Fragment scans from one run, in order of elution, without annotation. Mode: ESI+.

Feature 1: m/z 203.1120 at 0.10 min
msms:
  - [83.0010, 100]
  - [101.0083, 11]
  - [101.0126, 25]
  - [128.9538, 4]
  - [143.0207, 9]
  - [143.0384, 13]
  - [143.0551, 66]
  - [186.1126, 10]
  - [203.1145, 66]

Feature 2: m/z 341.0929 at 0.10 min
msms:
  - [59.0643, 2]
  - [98.9762, 10]
  - [152.0604, 17]
  - [158.9943, 5]
  - [164.9179, 2]
  - [166.0718, 7]
  - [228.0918, 7]
  - [229.0490, 16]
  - [265.0635, 5]
  - [341.0960, 100]

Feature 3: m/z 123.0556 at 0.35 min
msms:
  - [51.0257, 4]
  - [52.0201, 4]
  - [53.0407, 18]
  - [78.0329, 41]
  - [79.0404, 3]
  - [80.0485, 100]
  - [96.0417, 8]
  - [106.0257, 7]

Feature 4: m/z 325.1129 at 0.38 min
msms:
  - [112.8938, 43]
  - [114.8941, 54]
  - [136.9429, 17]
  - [138.9518, 11]
  - [166.9507, 76]
  - [168.9479, 48]
  - [202.9670, 14]
  - [226.9838, 100]
  - [226.9995, 22]
  - [242.9998, 23]

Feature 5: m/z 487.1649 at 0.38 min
msms:
  - [136.9399, 54]
  - [208.0104, 54]
  - [234.9202, 32]
  - [291.0417, 79]
  - [292.8678, 43]
  - [307.0687, 33]
  - [322.9013, 62]
  - [332.8976, 30]
  - [344.9958, 100]
  - [389.1445, 33]

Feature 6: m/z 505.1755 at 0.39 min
msms:
  - [112.8945, 51]
  - [136.9420, 60]
  - [210.8722, 25]
  - [226.9865, 21]
  - [234.9168, 50]
  - [308.8503, 100]
  - [316.9216, 18]
  - [332.8944, 40]
  - [406.8252, 29]
  - [406.9683, 29]

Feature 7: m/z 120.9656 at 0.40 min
msms:
  - [61.0426, 15]
  - [61.0669, 10]
  - [79.9914, 11]
  - [103.1087, 1]
  - [120.9660, 100]

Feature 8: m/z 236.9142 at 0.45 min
msms:
  - [136.9396, 48]
  - [138.9381, 100]
  - [176.8747, 10]
  - [236.9148, 40]

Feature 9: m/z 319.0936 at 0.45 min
msms:
  - [94.9310, 5]
  - [136.9392, 38]
  - [138.9372, 53]
  - [218.9408, 15]
  - [220.8993, 7]
  - [220.9412, 27]
  - [234.9146, 8]
  - [236.9162, 17]
  - [274.9114, 10]
  - [319.0941, 100]

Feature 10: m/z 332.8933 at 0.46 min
msms:
  - [136.9398, 100]
  - [234.9165, 80]
  - [332.8947, 33]

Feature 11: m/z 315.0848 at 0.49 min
msms:
  - [98.9781, 81]
  - [136.9351, 57]
  - [189.1246, 45]
  - [194.9636, 34]
  - [210.0871, 47]
  - [237.1127, 100]
  - [255.1689, 26]
  - [269.1860, 27]
  - [279.2332, 81]
  - [297.1827, 28]

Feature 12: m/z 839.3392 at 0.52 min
msms:
  - [425.1370, 38]
  - [453.1674, 100]
  - [839.3401, 11]

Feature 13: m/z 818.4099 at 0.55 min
msms:
  - [119.0860, 11]
  - [135.0804, 3]
  - [281.1390, 6]
  - [387.1807, 28]
  - [404.2075, 15]
  - [415.2121, 100]
  - [432.2387, 45]
  - [818.4107, 21]

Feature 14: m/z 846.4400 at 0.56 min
msms:
  - [119.0858, 14]
  - [135.0806, 5]
  - [281.1383, 10]
  - [295.1175, 3]
  - [397.2016, 3]
  - [415.2102, 100]
  - [432.2373, 48]
  - [846.4408, 19]

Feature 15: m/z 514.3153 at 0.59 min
msms:
  - [83.0872, 2]
  - [99.0938, 1]
  - [100.1136, 14]
  - [119.0864, 6]
  - [135.0807, 2]
  - [281.1379, 1]
  - [415.2124, 12]
  - [454.1613, 2]
  - [514.3167, 100]

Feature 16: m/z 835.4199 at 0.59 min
msms:
  - [415.2119, 3]
  - [421.2177, 57]
  - [437.1913, 3]
  - [453.1683, 100]
  - [835.4193, 33]

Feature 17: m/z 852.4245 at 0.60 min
msms:
  - [437.1939, 100]
  - [438.1981, 98]

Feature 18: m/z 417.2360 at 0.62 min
msms:
  - [91.0555, 3]
  - [119.0867, 100]
  - [120.0901, 69]
  - [121.0934, 17]
  - [135.0809, 7]
  - [136.0854, 6]

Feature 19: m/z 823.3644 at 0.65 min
msms:
  - [409.1634, 17]
  - [437.1948, 100]
  - [823.3705, 32]

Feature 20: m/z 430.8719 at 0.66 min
msms:
  - [119.0871, 22]
  - [133.0674, 100]
  - [151.0762, 21]
  - [279.1194, 18]
  - [279.1289, 18]
  - [297.1331, 82]
  - [371.1985, 17]
  - [395.2811, 18]
  - [413.2205, 18]
  - [415.2126, 94]

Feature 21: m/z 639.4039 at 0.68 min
msms:
  - [119.0858, 3]
  - [225.1961, 100]
  - [361.2734, 3]
  - [362.2774, 12]
  - [415.2069, 5]
  - [437.2020, 6]
  - [453.1642, 9]
  - [535.1616, 7]

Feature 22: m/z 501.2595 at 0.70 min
msms:
  - [87.0544, 12]
  - [87.0914, 15]
  - [125.9480, 5]
  - [133.0848, 2]
  - [411.1032, 9]
  - [415.2186, 13]
  - [439.1207, 9]
  - [484.3310, 5]
  - [501.2561, 100]

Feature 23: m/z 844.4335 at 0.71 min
msms:
  - [119.0855, 14]
  - [413.1956, 21]
  - [415.2108, 100]
  - [430.2206, 17]
  - [430.3749, 13]
  - [432.2362, 44]
  - [453.1664, 13]
  - [454.1653, 8]
  - [454.1814, 6]
  - [844.4380, 19]

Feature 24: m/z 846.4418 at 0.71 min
msms:
  - [119.0864, 13]
  - [135.0813, 5]
  - [281.1394, 11]
  - [295.1184, 3]
  - [397.2025, 3]
  - [415.2115, 100]
  - [432.2382, 45]
  - [846.4418, 15]

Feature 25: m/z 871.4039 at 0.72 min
msms:
  - [453.1664, 12]
  - [454.1701, 22]
  - [455.1680, 80]
  - [456.1711, 100]
  - [457.1711, 66]

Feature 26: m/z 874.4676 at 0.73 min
msms:
  - [119.0860, 7]
  - [281.1396, 3]
  - [415.2124, 41]
  - [432.2409, 3]
  - [443.2076, 11]
  - [460.2695, 100]

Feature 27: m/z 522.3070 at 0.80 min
msms:
  - [260.9938, 5]
  - [337.0237, 11]
  - [346.2743, 19]
  - [385.1680, 7]
  - [393.0877, 45]
  - [437.1996, 6]
  - [449.1523, 100]
  - [505.1960, 5]
  - [505.2207, 5]
  - [522.3083, 56]

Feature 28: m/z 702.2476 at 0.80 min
msms:
  - [288.2504, 4]
  - [288.2909, 8]
  - [415.2123, 14]
  - [432.2379, 4]
  - [437.1928, 3]
  - [615.1707, 16]
  - [629.1812, 27]
  - [684.2289, 6]
  - [684.2518, 7]
  - [702.2473, 100]

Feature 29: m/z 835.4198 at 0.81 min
msms:
  - [287.1470, 3]
  - [421.2204, 100]
  - [437.1944, 17]
  - [835.4193, 54]

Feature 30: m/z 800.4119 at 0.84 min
msms:
  - [119.0860, 10]
  - [281.1357, 6]
  - [313.1188, 13]
  - [369.1832, 53]
  - [386.2093, 24]
  - [415.2080, 100]
  - [432.2374, 25]
  - [616.1738, 10]
  - [740.2241, 5]
  - [800.4123, 21]

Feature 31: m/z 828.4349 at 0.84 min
msms:
  - [119.0858, 14]
  - [263.1290, 16]
  - [397.2011, 90]
  - [414.2276, 100]
  - [415.2091, 30]
  - [432.2401, 6]
  - [460.2521, 5]
  - [460.2690, 17]
  - [616.1777, 20]
  - [828.4260, 23]

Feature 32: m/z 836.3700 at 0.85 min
msms:
  - [287.1456, 6]
  - [405.1621, 5]
  - [415.2125, 8]
  - [421.2176, 97]
  - [422.2183, 100]
  - [437.1920, 31]
  - [438.1981, 29]
  - [616.1757, 3]
  - [638.1436, 5]
  - [776.0569, 3]

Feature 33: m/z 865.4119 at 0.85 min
msms:
  - [437.1928, 34]
  - [451.1503, 24]
  - [451.2083, 100]
  - [453.1675, 42]
  - [655.1257, 3]
  - [865.4095, 30]

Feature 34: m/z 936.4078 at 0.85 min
msms:
  - [614.1774, 3]
  - [616.1761, 100]
  - [638.1548, 12]
  - [936.4090, 39]

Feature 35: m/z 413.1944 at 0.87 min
msms:
  - [105.0708, 8]
  - [111.0480, 10]
  - [115.0812, 13]
  - [133.0671, 79]
  - [133.1054, 8]
  - [135.0822, 6]
  - [254.9066, 11]
  - [263.1270, 11]
  - [279.1235, 100]
  - [413.1931, 58]

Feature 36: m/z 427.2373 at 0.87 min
msms:
  - [59.0650, 32]
  - [178.1195, 2]
  - [427.2365, 100]

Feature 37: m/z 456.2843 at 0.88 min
msms:
  - [59.0644, 8]
  - [88.1141, 30]
  - [114.0982, 2]
  - [119.0849, 5]
  - [156.1399, 10]
  - [344.9416, 5]
  - [396.2391, 9]
  - [397.2053, 3]
  - [421.2931, 4]
  - [456.2809, 100]

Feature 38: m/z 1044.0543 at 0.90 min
msms:
  - [614.1824, 12]
  - [616.1754, 100]
  - [1044.0634, 24]

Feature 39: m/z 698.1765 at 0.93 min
msms:
  - [521.1404, 13]
  - [594.1709, 19]
  - [638.1594, 100]
  - [656.1695, 7]
  - [698.1809, 43]

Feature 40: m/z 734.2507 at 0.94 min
msms:
  - [521.1414, 5]
  - [594.1718, 7]
  - [616.1785, 100]
  - [638.1572, 35]
  - [674.2266, 24]
  - [734.2533, 9]

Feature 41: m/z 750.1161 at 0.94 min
msms:
  - [437.1924, 5]
  - [438.1973, 4]
  - [537.1144, 6]
  - [610.1428, 22]
  - [617.1758, 6]
  - [654.1334, 75]
  - [672.1435, 9]
  - [750.1215, 100]

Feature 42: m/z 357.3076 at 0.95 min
msms:
  - [59.0642, 100]
  - [88.1148, 14]
  - [149.0237, 10]
  - [171.1178, 14]
  - [228.0473, 15]
  - [283.1122, 14]
  - [284.1080, 15]
  - [339.2144, 7]
  - [340.1772, 42]
  - [357.3088, 94]

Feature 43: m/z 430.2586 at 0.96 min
msms:
  - [88.1141, 56]
  - [133.0647, 76]
  - [251.1282, 65]
  - [279.1227, 9]
  - [385.2012, 12]
  - [395.1906, 7]
  - [413.1967, 24]
  - [413.2286, 9]
  - [415.2346, 8]
  - [430.2588, 100]

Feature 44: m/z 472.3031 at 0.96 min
msms:
  - [74.0988, 30]
  - [88.1138, 100]
  - [119.0890, 25]
  - [133.0672, 54]
  - [153.0838, 20]
  - [303.1603, 54]
  - [331.2227, 20]
  - [412.1163, 24]
  - [427.2145, 91]
  - [437.2357, 86]

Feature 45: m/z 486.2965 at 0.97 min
msms:
  - [88.1141, 22]
  - [100.1139, 3]
  - [173.1348, 4]
  - [427.1329, 3]
  - [441.2270, 3]
  - [469.1933, 2]
  - [469.2216, 3]
  - [469.2572, 10]
  - [469.2779, 2]
  - [486.2957, 100]

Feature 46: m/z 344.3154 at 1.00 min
msms:
  - [98.9846, 15]
  - [157.1012, 11]
  - [163.0748, 16]
  - [164.0800, 13]
  - [174.9902, 13]
  - [250.9988, 14]
  - [309.2329, 11]
  - [327.0041, 34]
  - [327.0781, 100]
  - [344.3151, 33]

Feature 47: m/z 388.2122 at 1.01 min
msms:
  - [175.0142, 5]
  - [185.1309, 8]
  - [221.1512, 11]
  - [315.1370, 27]
  - [328.0742, 8]
  - [353.2692, 8]
  - [371.1730, 9]
  - [371.2059, 51]
  - [371.3157, 7]
  - [388.2113, 100]

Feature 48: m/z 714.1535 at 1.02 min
msms:
  - [537.1124, 5]
  - [610.1420, 23]
  - [654.1284, 100]
  - [672.1387, 8]
  - [714.1511, 63]

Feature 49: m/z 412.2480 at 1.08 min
msms:
  - [55.0609, 6]
  - [83.0881, 10]
  - [100.1128, 82]
  - [133.0611, 5]
  - [245.1183, 9]
  - [262.0483, 3]
  - [377.3075, 4]
  - [412.2462, 100]

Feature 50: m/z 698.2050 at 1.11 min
msms:
  - [521.1390, 16]
  - [594.1694, 24]
  - [638.1585, 100]
  - [656.1677, 6]

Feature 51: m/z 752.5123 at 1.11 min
msms:
  - [133.0857, 2]
  - [177.1138, 1]
  - [277.2166, 3]
  - [454.1816, 2]
  - [568.3521, 1]
  - [616.1752, 12]
  - [617.1711, 2]
  - [692.1853, 2]
  - [735.4887, 12]
  - [752.5168, 100]

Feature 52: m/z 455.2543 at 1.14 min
msms:
  - [59.0628, 40]
  - [143.1230, 2]
  - [199.0275, 5]
  - [323.0322, 2]
  - [337.1907, 4]
  - [337.1985, 6]
  - [384.3398, 1]
  - [437.2887, 3]
  - [438.3274, 5]
  - [455.2544, 100]

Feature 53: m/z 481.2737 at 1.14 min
msms:
  - [59.0603, 5]
  - [199.0231, 15]
  - [257.0006, 3]
  - [305.2275, 6]
  - [305.2457, 21]
  - [314.1508, 4]
  - [421.1367, 10]
  - [421.2207, 9]
  - [464.2447, 5]
  - [481.2785, 100]

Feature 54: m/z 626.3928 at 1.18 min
msms:
  - [184.0724, 30]
  - [550.3273, 4]
  - [568.3386, 100]
  - [626.3914, 16]

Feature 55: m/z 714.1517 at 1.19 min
msms:
  - [537.1049, 7]
  - [610.1414, 24]
  - [654.1277, 100]
  - [672.1388, 10]
  - [714.1483, 60]

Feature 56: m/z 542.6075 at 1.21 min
msms:
  - [146.9814, 25]
  - [184.0722, 7]
  - [337.2726, 32]
  - [359.2547, 6]
  - [483.2477, 100]

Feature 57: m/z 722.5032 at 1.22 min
msms:
  - [133.0863, 2]
  - [247.2104, 1]
  - [291.2311, 3]
  - [616.1620, 2]
  - [616.1835, 2]
  - [617.1771, 32]
  - [618.1833, 1]
  - [662.2072, 1]
  - [705.4756, 13]
  - [722.5048, 100]

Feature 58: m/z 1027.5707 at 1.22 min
msms:
  - [361.2720, 20]
  - [385.2727, 35]
  - [502.2913, 32]
  - [508.2838, 2]
  - [526.2916, 59]
  - [1027.5780, 100]

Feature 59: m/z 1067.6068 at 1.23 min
msms:
  - [184.0733, 3]
  - [483.2479, 7]
  - [507.2510, 5]
  - [520.3386, 4]
  - [542.3223, 46]
  - [566.3212, 39]
  - [568.3448, 4]
  - [590.3207, 5]
  - [616.1812, 17]
  - [1067.5979, 100]

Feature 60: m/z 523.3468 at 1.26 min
msms:
  - [125.0022, 2]
  - [184.0723, 25]
  - [185.0760, 14]
  - [186.0778, 18]
  - [187.0797, 4]
  - [337.2802, 1]
  - [339.2789, 1]
  - [503.3414, 1]
  - [505.3396, 4]
  - [523.3465, 100]

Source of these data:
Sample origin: Mus musculus
Treatment: 5% ethanol diet, 10 days
Genotype: control (shLacz adenovirus)
Method: positive mode
Material: liver tissue (pooled)
Dataset: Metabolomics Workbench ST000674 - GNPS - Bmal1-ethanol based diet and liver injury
